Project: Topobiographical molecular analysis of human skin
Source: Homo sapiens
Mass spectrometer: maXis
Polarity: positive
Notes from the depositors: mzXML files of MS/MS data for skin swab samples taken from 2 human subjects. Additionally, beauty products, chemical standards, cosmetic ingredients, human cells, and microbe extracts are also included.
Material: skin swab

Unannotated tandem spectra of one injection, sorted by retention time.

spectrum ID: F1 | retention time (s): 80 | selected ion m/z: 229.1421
Peak m/z, relative abundance
183.1120, 999
118.0854, 459
149.0599, 238
138.0909, 182
184.1168, 179
105.0290, 106
119.0882, 91
211.1047, 91
133.1033, 71
118.0447, 64
143.1017, 61
185.0731, 59
210.1608, 59
157.0143, 56
113.9656, 54
145.9293, 54
187.9211, 54
199.0597, 54
214.9440, 54
116.0701, 52
150.0553, 52
109.0988, 49
185.1229, 49
155.1165, 47
170.1662, 47
213.1261, 47
$$$$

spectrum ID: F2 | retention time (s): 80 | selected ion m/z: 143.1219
Peak m/z, relative abundance
125.0954, 999
107.0848, 390
126.0983, 156
118.0454, 117
127.0992, 66
108.0885, 62
127.0508, 47
97.1019, 42
112.0833, 41
91.0308, 33
141.1141, 32
115.1188, 31
91.0545, 29
109.0416, 26
113.0906, 25
130.0544, 25
133.0276, 25
93.0201, 24
112.9933, 23
122.0286, 23
124.9849, 23
141.0578, 22
98.1040, 21
$$$$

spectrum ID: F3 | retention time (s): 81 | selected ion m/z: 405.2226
Peak m/z, relative abundance
245.0697, 999
263.0797, 555
359.1725, 488
217.0738, 256
199.0625, 205
229.1238, 165
360.1745, 145
341.1633, 142
246.0757, 130
286.1025, 106
163.8433, 102
306.1242, 98
202.0921, 94
385.2206, 94
127.0001, 90
218.0732, 90
336.9718, 90
386.9122, 90
111.0113, 87
128.0396, 87
143.1040, 87
233.0801, 87
253.0566, 87
403.1204, 87
126.0965, 83
129.0223, 83
159.0350, 83
223.0929, 83
125.0960, 79
141.0210, 79
183.1149, 79
108.9926, 75
142.0073, 75
155.0372, 75
187.0580, 75
190.9804, 75
$$$$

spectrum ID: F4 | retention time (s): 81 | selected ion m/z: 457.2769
Peak m/z, relative abundance
229.1186, 999
230.1210, 190
118.0849, 161
138.0905, 150
183.1084, 147
211.1063, 96
184.1139, 79
331.2227, 79
141.1131, 76
297.0361, 76
114.0568, 71
118.9211, 71
295.1076, 65
154.9384, 62
222.0913, 62
233.0741, 62
317.0241, 62
440.2019, 62
155.1191, 59
264.1115, 59
455.2240, 59
105.0362, 57
231.1143, 57
325.9789, 57
397.1628, 57
409.1747, 57
126.8791, 54
143.1064, 54
270.1408, 54
349.0713, 54
$$$$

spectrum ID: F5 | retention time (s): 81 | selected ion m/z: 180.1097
Peak m/z, relative abundance
171.0843, 999
143.1049, 551
155.0349, 172
159.9728, 133
171.0023, 133
170.0629, 128
173.1696, 128
117.9324, 123
147.0793, 123
161.0962, 123
165.0870, 123
108.9928, 118
138.0946, 118
149.0365, 118
164.0673, 113
129.0201, 108
141.9583, 108
149.0559, 108
149.9870, 108
103.0505, 103
147.0215, 103
161.0568, 103
100.0334, 98
105.0746, 98
147.0432, 98
164.0495, 98
173.0441, 98
97.9681, 93
118.0452, 93
155.0647, 93
107.0842, 84
$$$$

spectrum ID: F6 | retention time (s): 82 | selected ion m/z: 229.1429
Peak m/z, relative abundance
183.1128, 999
118.0858, 310
184.1154, 120
211.1068, 90
119.0871, 49
155.1180, 43
199.0624, 33
138.0896, 28
149.0568, 27
185.1175, 27
159.0939, 19
137.0615, 18
105.0320, 17
116.0717, 17
143.1057, 15
120.0915, 15
145.9291, 15
166.0854, 15
186.9520, 15
191.1402, 15
201.0957, 15
212.0882, 15
177.0873, 14
191.0492, 14
207.0343, 14
183.1763, 13
114.0908, 13
125.0583, 13
129.0698, 13
183.0042, 13
212.1142, 13
215.0165, 12
$$$$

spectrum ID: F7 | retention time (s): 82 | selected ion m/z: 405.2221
Peak m/z, relative abundance
245.0682, 999
263.0808, 500
359.1745, 461
246.0719, 356
143.1078, 296
217.0719, 274
199.0628, 223
181.0526, 174
360.1766, 168
200.0629, 109
125.0961, 106
229.1148, 106
227.0569, 100
141.0221, 98
341.1622, 95
155.0366, 90
173.0477, 90
191.0574, 84
232.9770, 84
137.0253, 79
338.1736, 71
343.1606, 71
131.0628, 68
159.0316, 68
194.1089, 68
183.1096, 65
337.0996, 65
163.0736, 62
233.0802, 62
144.1047, 60
249.0496, 60
294.1457, 60
153.0215, 57
192.0535, 57
220.0103, 57
227.0820, 57
$$$$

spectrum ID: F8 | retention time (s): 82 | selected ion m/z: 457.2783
Peak m/z, relative abundance
229.1172, 999
183.1116, 169
118.0846, 138
230.1238, 110
269.1141, 87
297.0371, 82
222.0824, 79
455.2978, 79
299.0725, 76
247.0987, 73
320.1079, 73
217.0653, 68
232.0008, 65
315.0511, 65
384.1211, 65
297.1262, 62
307.9219, 62
160.9878, 59
211.0991, 59
325.1096, 59
305.0191, 56
419.9627, 56
107.0834, 54
167.0707, 54
184.1199, 54
238.1062, 54
297.0816, 54
379.1109, 54
437.0790, 54
231.1252, 51
$$$$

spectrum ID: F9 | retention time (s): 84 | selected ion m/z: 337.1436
Peak m/z, relative abundance
257.0902, 999
183.0984, 630
206.0907, 603
248.0833, 432
179.0718, 324
257.1179, 306
115.0079, 234
105.0318, 225
258.0943, 225
130.9672, 216
194.0867, 207
109.0115, 198
227.0849, 198
295.0871, 198
299.3407, 198
236.1009, 189
301.1217, 189
148.0502, 180
149.0632, 180
160.9877, 180
199.0596, 180
205.0821, 180
211.0037, 180
215.0372, 180
262.0985, 180
278.1150, 180
114.9716, 171
125.0960, 171
137.0591, 171
163.0731, 171
207.0957, 171
219.0852, 171
222.0379, 171
335.1785, 171
$$$$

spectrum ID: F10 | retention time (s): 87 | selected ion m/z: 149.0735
Peak m/z, relative abundance
105.0330, 999
127.0507, 844
118.0481, 741
128.0665, 414
132.0388, 345
139.0330, 327
132.0072, 293
$$$$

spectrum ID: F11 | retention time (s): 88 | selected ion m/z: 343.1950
Peak m/z, relative abundance
163.0749, 999
105.0331, 663
183.0982, 339
164.0785, 93
341.2678, 87
257.0828, 82
341.1137, 82
154.0241, 65
196.8664, 65
162.9842, 60
143.0683, 57
197.0059, 57
284.0209, 57
129.0991, 55
165.0926, 55
184.1026, 55
229.1930, 55
267.0469, 55
277.0681, 55
302.0297, 55
195.0907, 52
$$$$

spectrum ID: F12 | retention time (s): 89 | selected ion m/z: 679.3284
Peak m/z, relative abundance
365.1353, 999
337.1045, 870
366.1386, 324
338.1097, 224
367.1437, 93
189.0948, 77
506.7807, 64
576.8326, 64
534.1334, 62
592.9109, 62
290.0609, 57
183.0961, 54
211.1222, 54
365.2078, 54
477.9972, 54
485.5555, 54
344.1520, 51
346.0579, 51
413.0851, 49
502.1678, 49
$$$$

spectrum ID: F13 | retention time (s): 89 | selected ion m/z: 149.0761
Peak m/z, relative abundance
105.0340, 999
106.0355, 281
132.0041, 261
111.0008, 209
118.0465, 183
121.0295, 183
147.0631, 157
109.0385, 137
110.0103, 131
130.0043, 124
$$$$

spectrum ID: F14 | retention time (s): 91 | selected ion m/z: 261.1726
Peak m/z, relative abundance
132.1015, 999
244.1184, 286
198.1121, 254
130.0479, 236
144.0817, 75
115.0526, 73
159.0934, 68
243.1336, 66
133.1072, 63
173.0466, 59
245.1262, 57
245.0918, 55
124.0885, 52
129.1059, 50
180.0895, 50
152.1226, 48
230.0546, 48
127.0740, 47
217.0717, 47
159.0286, 41
214.1459, 41
250.0451, 41
132.0787, 39
163.0274, 39
170.0572, 39
171.9786, 39
195.0963, 39
229.0846, 39
246.0944, 39
255.9587, 39
92.9990, 38
134.1029, 38
209.1565, 38
247.9025, 38
151.0603, 36
199.0259, 36
$$$$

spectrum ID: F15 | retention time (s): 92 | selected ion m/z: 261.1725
Peak m/z, relative abundance
132.1011, 999
244.1177, 648
198.1122, 384
130.0494, 153
133.1032, 61
141.0868, 60
179.9716, 53
243.1330, 53
143.1064, 51
221.0667, 51
243.0287, 45
245.1187, 45
236.0002, 42
114.0593, 37
217.0654, 37
218.0748, 37
239.0722, 36
246.0903, 36
226.0256, 34
132.0777, 33
162.0794, 33
209.1509, 33
133.0643, 31
181.0889, 31
197.0088, 31
222.0558, 31
112.9723, 30
131.0523, 30
189.0539, 30
215.1376, 30
142.0547, 29
148.0562, 29
159.0856, 29
201.0232, 29
99.0535, 27
113.0547, 27
$$$$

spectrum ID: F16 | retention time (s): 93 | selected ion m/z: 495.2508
Peak m/z, relative abundance
337.1026, 999
338.1087, 388
335.2188, 102
95.0638, 62
121.0423, 62
314.0330, 56
179.0054, 50
181.0848, 50
105.0339, 48
215.0285, 48
159.0438, 46
152.0565, 44
337.0304, 44
339.1076, 44
461.8274, 44
479.2719, 44
149.0608, 42
293.2084, 42
493.1600, 42
130.9764, 39
155.9747, 39
167.1068, 39
173.1148, 39
229.0758, 39
246.1465, 39
290.1016, 39
475.0418, 39
$$$$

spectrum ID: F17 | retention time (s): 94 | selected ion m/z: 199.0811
Peak m/z, relative abundance
140.0469, 999
155.0684, 605
123.0432, 310
167.0300, 246
181.0477, 212
141.0480, 202
95.0486, 155
125.0222, 128
156.0694, 118
158.0049, 101
197.0758, 94
159.0713, 87
169.1019, 87
180.0683, 87
139.0354, 84
147.0480, 84
111.0470, 81
159.9502, 81
181.1584, 81
138.0526, 77
146.9589, 77
173.0765, 77
181.9943, 77
130.0860, 74
124.0819, 71
137.0965, 71
147.0770, 71
183.0956, 71
109.0261, 67
109.0655, 67
113.0568, 67
114.9717, 67
115.9801, 67
155.0152, 67
119.0535, 64
128.0756, 64
$$$$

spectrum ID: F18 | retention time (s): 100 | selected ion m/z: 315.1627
Peak m/z, relative abundance
149.0592, 999
105.0327, 367
150.0627, 188
199.1422, 48
141.1131, 45
191.0024, 43
218.0799, 43
183.0767, 41
232.1794, 41
259.0822, 40
98.0587, 38
199.0736, 38
151.0651, 36
216.1435, 36
129.0968, 35
258.0176, 33
301.1320, 31
313.1259, 31
252.1366, 30
$$$$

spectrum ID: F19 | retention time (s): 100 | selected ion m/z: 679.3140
Peak m/z, relative abundance
365.1350, 999
337.1038, 372
366.1370, 184
338.1055, 118
367.1449, 53
214.0179, 37
676.8040, 37
156.0764, 35
489.3347, 35
243.0958, 34
368.9483, 34
164.0826, 32
282.1747, 32
365.0443, 32
605.0266, 32
636.3285, 32
256.0319, 31
369.1126, 31
420.0645, 31
632.8276, 31
288.0630, 30
337.1652, 30
342.1447, 30
349.0303, 30
353.0945, 30
487.2303, 30
519.7526, 30
261.0059, 28
336.9133, 28
437.1246, 28
110.0685, 27
265.1302, 27
281.0503, 27
331.0816, 27
335.1312, 27
378.1436, 27
$$$$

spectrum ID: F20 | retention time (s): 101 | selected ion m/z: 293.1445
Peak m/z, relative abundance
182.0813, 999
247.1077, 865
248.1112, 279
136.0751, 214
183.0838, 148
291.1219, 134
249.0466, 131
165.0568, 124
202.0824, 124
273.1870, 121
195.0575, 96
209.1222, 96
213.1116, 96
231.0903, 93
166.0823, 90
199.0204, 90
256.1444, 90
270.0969, 86
105.0706, 83
118.0642, 83
119.0487, 83
149.0997, 83
226.0466, 83
91.0555, 79
92.0600, 76
120.0557, 76
147.0437, 76
166.0620, 76
181.0782, 76
246.1216, 76
123.0414, 72
146.0757, 72
158.9711, 72
183.9954, 72
181.8415, 69
184.0898, 69
$$$$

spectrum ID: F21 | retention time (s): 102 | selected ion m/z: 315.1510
Peak m/z, relative abundance
149.0593, 999
105.0336, 474
150.0628, 109
148.8279, 48
195.0769, 43
211.0356, 43
201.0450, 42
151.0745, 40
133.1010, 37
205.1153, 37
295.0770, 36
152.0320, 33
205.0879, 33
106.0490, 31
118.0814, 31
271.0518, 31
288.1611, 31
204.0698, 30
236.9021, 30
106.0305, 28
169.0709, 28
179.0107, 28
209.0733, 28
262.0768, 28
281.2139, 28
313.1176, 28
271.9970, 27
183.1018, 21
$$$$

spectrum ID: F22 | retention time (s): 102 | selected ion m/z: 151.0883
Peak m/z, relative abundance
149.0583, 999
105.0317, 646
103.0586, 108
117.9346, 108
139.0589, 104
125.0650, 100
107.0446, 96
130.0474, 96
98.0843, 88
119.0480, 88
124.0819, 88
137.0839, 84
106.0713, 76
111.0449, 76
132.0032, 60
106.0368, 52
$$$$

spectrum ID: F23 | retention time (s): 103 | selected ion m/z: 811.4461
Peak m/z, relative abundance
239.1128, 999
110.0686, 899
267.1063, 879
472.2375, 679
298.1447, 660
111.0746, 620
353.1804, 620
575.1718, 620
709.9778, 600
160.0909, 500
211.1149, 500
373.0036, 500
452.1790, 500
591.2610, 500
627.1586, 500
282.9534, 480
577.6443, 480
586.6772, 480
102.0558, 460
212.1112, 460
308.1328, 460
549.5579, 460
567.1418, 460
122.0714, 440
261.0412, 440
280.1396, 440
296.1261, 440
363.1740, 440
401.1089, 440
512.1926, 440
524.6912, 440
290.0946, 420
332.1242, 420
580.7785, 420
684.2830, 420
205.1048, 400
$$$$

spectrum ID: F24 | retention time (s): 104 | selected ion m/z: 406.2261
Peak m/z, relative abundance
183.1122, 999
301.1310, 739
397.1757, 603
388.1742, 441
388.6749, 411
211.1087, 402
397.6787, 353
249.0984, 328
239.1156, 299
110.0679, 294
267.1081, 240
194.0932, 225
138.0665, 206
147.0758, 196
212.1079, 196
233.0797, 191
184.1181, 176
298.1414, 172
193.1052, 167
381.1725, 162
276.1145, 152
359.1727, 142
366.1620, 137
398.1709, 137
404.1286, 137
279.1205, 132
365.2153, 132
400.1678, 132
138.0931, 127
389.1745, 127
103.0585, 122
298.0727, 122
308.1411, 122
326.1390, 122
337.1506, 122
143.0778, 118
$$$$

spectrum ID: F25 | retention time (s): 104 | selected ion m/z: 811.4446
Peak m/z, relative abundance
110.0700, 999
183.1125, 185
195.0907, 161
156.0814, 152
258.1135, 152
555.7416, 152
377.1530, 147
575.1052, 128
710.0257, 128
325.0749, 123
336.1255, 123
521.2042, 123
125.0716, 118
630.5840, 118
269.0390, 114
298.1384, 114
338.1443, 114
130.0496, 109
264.1129, 109
357.1259, 109
613.1276, 109
726.1419, 109
111.0749, 104
150.0600, 104
352.0716, 104
721.4669, 104
223.0695, 99
228.1227, 99
264.1470, 99
268.1169, 99
299.1653, 99
441.0699, 99
603.1404, 99
650.1650, 99
651.5547, 99
136.0833, 95
$$$$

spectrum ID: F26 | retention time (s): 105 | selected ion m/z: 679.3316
Peak m/z, relative abundance
365.1336, 999
337.1036, 617
366.1352, 264
338.1105, 71
339.1081, 60
367.1346, 55
303.3753, 50
634.4893, 50
208.7915, 45
666.7966, 45
252.1149, 42
667.8290, 42
335.1858, 40
445.0037, 40
486.0724, 40
675.9612, 40
201.9678, 38
439.0930, 38
478.1318, 38
640.9158, 38
365.1971, 37
425.1530, 37
676.6230, 37
285.3564, 33
365.7741, 33
435.0321, 33
482.1441, 33
650.1295, 33
266.0861, 32
331.0961, 32
408.9575, 32
412.0350, 32
433.0687, 32
$$$$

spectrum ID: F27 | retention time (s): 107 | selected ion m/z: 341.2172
Peak m/z, relative abundance
163.0740, 999
105.0331, 464
156.0749, 255
110.0683, 170
339.1121, 135
197.0089, 99
325.0572, 93
84.9519, 71
301.1461, 66
157.0795, 63
298.0901, 63
112.0865, 60
164.0780, 60
180.9017, 60
275.0962, 60
93.0431, 58
150.0528, 58
173.0572, 58
187.0935, 58
258.0881, 58
279.1439, 55
283.0305, 55
339.3448, 55
162.9463, 52
325.2042, 52
269.1549, 38
311.0507, 36
$$$$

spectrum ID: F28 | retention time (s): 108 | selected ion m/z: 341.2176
Peak m/z, relative abundance
163.0746, 999
105.0338, 232
164.0798, 188
156.0759, 165
110.0704, 132
323.1710, 79
339.1078, 79
162.9260, 67
303.7913, 65
319.2478, 65
113.1076, 63
184.1006, 63
237.0827, 58
280.0682, 58
313.0262, 58
171.9527, 56
181.0836, 56
183.0312, 53
252.9935, 53
157.0766, 51
261.0222, 51
294.1318, 51
324.1546, 51
228.1409, 49
103.0526, 46
147.0746, 46
241.1100, 46
339.1617, 46
111.0763, 44
225.9899, 44
234.1256, 44
239.0091, 44
$$$$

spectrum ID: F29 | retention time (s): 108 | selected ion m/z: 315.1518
Peak m/z, relative abundance
149.0591, 999
105.0332, 213
150.0625, 141
313.1302, 28
288.0971, 25
315.1519, 25
151.0697, 23
239.1014, 22
111.0700, 21
167.9921, 21
300.6805, 21
149.0906, 20
149.1143, 20
235.0574, 20
291.1490, 20
293.0838, 20
285.0646, 19
106.0339, 18
189.0403, 18
233.0317, 18
107.0361, 18
173.0808, 18
195.0884, 18
198.9588, 18
275.0370, 18
300.0810, 18
121.0949, 17
129.0992, 17
185.0784, 17
217.0860, 17
247.0582, 17
251.9984, 17
263.0530, 17
289.0191, 17
214.0821, 16
221.1177, 16
$$$$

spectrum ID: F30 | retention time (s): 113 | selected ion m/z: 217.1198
Peak m/z, relative abundance
144.0806, 999
145.0826, 213
143.0702, 119
103.0542, 90
115.0534, 85
117.0558, 83
105.0366, 77
130.0647, 74
171.0902, 60
170.0807, 53
141.0755, 51
125.0739, 49
151.0678, 49
178.0783, 49
137.0593, 47
154.0341, 45
142.0714, 43
172.0909, 43
204.0529, 43
114.0972, 41
134.0777, 41
155.0638, 41
173.1275, 41
179.1012, 40
199.1804, 40
119.0492, 38
132.0892, 38
133.0117, 38
181.0826, 38
194.9410, 38
199.0947, 38
200.9352, 38
205.1051, 38
127.0719, 36
156.0847, 36
163.0758, 36
$$$$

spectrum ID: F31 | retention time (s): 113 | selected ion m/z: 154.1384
Peak m/z, relative abundance
98.0594, 999
97.0651, 527
131.0356, 472
111.0827, 436
100.9902, 418
107.0814, 400
121.9014, 400
144.0404, 381
99.0583, 363
128.9818, 363
95.0445, 345
$$$$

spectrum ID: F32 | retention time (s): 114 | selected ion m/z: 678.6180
Peak m/z, relative abundance
365.1357, 999
337.1042, 395
366.1414, 163
338.1060, 86
110.0701, 56
253.0983, 53
676.3168, 53
542.2515, 37
615.2304, 34
674.9802, 32
184.1060, 29
605.7708, 29
624.2799, 29
353.1591, 28
669.1508, 28
249.0968, 25
336.1915, 25
362.1408, 25
421.0027, 25
529.9148, 25
537.2169, 25
566.5650, 25
569.1898, 25
395.1648, 24
580.1996, 24
581.1770, 24
646.2781, 24
662.2103, 24
458.1627, 23
508.2412, 23
$$$$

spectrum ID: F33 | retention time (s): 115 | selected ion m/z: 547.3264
Peak m/z, relative abundance
337.1031, 999
338.1071, 347
211.1081, 337
129.1022, 319
545.2634, 203
156.0771, 199
525.7715, 137
115.0846, 130
304.1263, 130
351.1594, 120
276.1389, 117
531.6229, 117
544.6380, 117
284.1699, 106
365.1289, 106
420.6597, 106
216.1294, 103
268.1072, 103
499.2360, 103
199.1202, 100
478.1667, 100
534.7125, 100
229.1241, 96
231.1281, 93
332.1570, 93
451.8410, 93
536.1755, 93
540.2483, 93
544.0165, 93
545.1722, 93
110.0738, 89
130.0451, 89
244.0858, 89
346.1429, 89
355.1674, 89
410.2049, 89
$$$$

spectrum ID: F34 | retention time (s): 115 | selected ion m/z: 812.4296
Peak m/z, relative abundance
110.0706, 999
249.0986, 421
274.0484, 382
239.1138, 372
195.0916, 313
198.0874, 274
325.0499, 274
353.1803, 265
379.1418, 265
381.1731, 265
448.0623, 255
652.1437, 255
725.8046, 255
490.2486, 245
689.0085, 245
280.1346, 235
363.1658, 235
696.0405, 235
722.1081, 235
136.0834, 225
139.0354, 225
355.2011, 225
369.1680, 225
531.2837, 225
579.2753, 225
111.0534, 216
118.0641, 216
167.0886, 216
277.0947, 216
292.0995, 216
374.1066, 216
508.2478, 216
544.8932, 216
547.8117, 216
591.1549, 216
640.2618, 216
$$$$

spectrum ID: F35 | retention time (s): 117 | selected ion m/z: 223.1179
Peak m/z, relative abundance
207.1381, 999
205.0863, 769
197.1286, 730
163.0696, 692
207.0993, 615
178.0410, 596
134.0592, 557
180.1136, 557
144.0451, 519
105.0327, 500
119.0838, 500
107.0875, 480
111.9812, 461
138.0385, 461
157.0816, 461
196.1113, 461
130.0406, 442
137.0546, 442
147.1132, 442
119.0448, 423
159.9803, 423
167.0733, 423
221.2241, 423
151.0725, 404
155.0622, 404
160.9651, 404
184.9647, 404
186.0479, 404
191.0107, 404
127.1032, 384
135.0856, 384
141.0930, 384
193.1352, 384
142.0761, 365
147.0288, 365
150.0674, 365
$$$$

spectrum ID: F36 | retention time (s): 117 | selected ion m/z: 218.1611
Peak m/z, relative abundance
183.1008, 999
184.1034, 259
201.1126, 193
165.0901, 140
155.1032, 116
137.0932, 99
167.1045, 96
113.9613, 83
107.0505, 80
191.0767, 72
197.0479, 72
109.9685, 69
160.9828, 69
105.0440, 66
119.0929, 66
152.0859, 66
93.0680, 63
99.0476, 63
103.0525, 63
95.0832, 61
178.9947, 61
185.0215, 61
136.0810, 58
144.0804, 58
139.9583, 55
141.0884, 55
170.1584, 55
172.0778, 55
206.0628, 55
98.9763, 52
153.1175, 52
157.0865, 52
172.1326, 52
216.1349, 52
185.1141, 50
$$$$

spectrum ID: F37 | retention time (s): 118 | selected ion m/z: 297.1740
Peak m/z, relative abundance
279.1326, 999
169.0551, 825
280.1180, 586
123.0530, 478
257.2495, 380
255.0308, 282
170.0858, 271
270.1229, 271
241.0142, 261
208.0166, 250
212.1249, 250
253.1863, 250
193.0854, 239
194.0341, 239
219.2148, 239
234.1103, 239
99.0475, 228
146.9902, 228
195.0374, 228
211.0585, 228
235.0146, 228
239.2441, 228
110.0811, 217
142.0144, 217
152.0222, 217
181.0540, 217
239.1166, 217
252.1181, 217
227.0220, 206
233.0802, 206
239.0643, 206
262.1037, 206
285.0610, 206
259.0311, 185
151.0507, 152
$$$$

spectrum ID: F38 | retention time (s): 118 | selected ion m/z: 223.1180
Peak m/z, relative abundance
221.0780, 999
207.0961, 672
185.0126, 595
190.0146, 557
130.0451, 519
145.0585, 519
200.9745, 500
111.0805, 480
134.0730, 480
169.8007, 480
193.0771, 461
105.0323, 442
176.0121, 442
177.0906, 442
121.0729, 422
125.0560, 422
141.9576, 422
97.9721, 403
123.0410, 403
135.0486, 403
165.0876, 403
204.0868, 403
107.0834, 384
109.1029, 384
110.0707, 384
137.0615, 384
160.0533, 384
177.9057, 384
183.0714, 384
199.0652, 384
204.0471, 384
94.0391, 365
135.0786, 365
189.1386, 365
123.0814, 346
$$$$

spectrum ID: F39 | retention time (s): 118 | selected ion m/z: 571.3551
Peak m/z, relative abundance
297.1416, 999
337.0996, 183
365.1352, 177
298.1450, 93
366.1356, 88
555.1361, 71
133.9971, 69
291.0064, 66
496.5388, 62
533.5087, 62
505.2199, 60
506.2303, 60
140.0430, 57
257.0765, 57
275.0961, 57
299.1437, 57
261.1023, 55
429.2460, 55
470.2481, 55
287.1354, 53
307.1862, 53
367.1367, 53
421.8758, 53
496.5919, 53
534.2299, 53
151.0430, 51
159.0964, 51
242.0833, 51
370.1562, 51
386.1305, 51
533.1918, 51
537.2349, 51
136.0717, 49
211.0904, 49
267.1153, 49
292.1063, 49
$$$$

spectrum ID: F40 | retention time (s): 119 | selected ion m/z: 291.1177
Peak m/z, relative abundance
139.0385, 999
123.0440, 510
165.0548, 271
207.0652, 252
147.0440, 177
115.0533, 109
140.0417, 101
273.0779, 81
124.0486, 79
289.1304, 78
189.0558, 72
181.0469, 70
166.0575, 68
119.0481, 63
169.0448, 62
151.0392, 55
249.0724, 49
195.1018, 46
105.0325, 44
170.0546, 44
111.0433, 43
250.0922, 41
187.1069, 40
163.0382, 35
112.0506, 28
161.0584, 28
163.0760, 28
91.0536, 27
97.9642, 27
124.9915, 27
136.0531, 27
143.0826, 27
209.0686, 27
214.1052, 27
243.1136, 27
247.1361, 27
$$$$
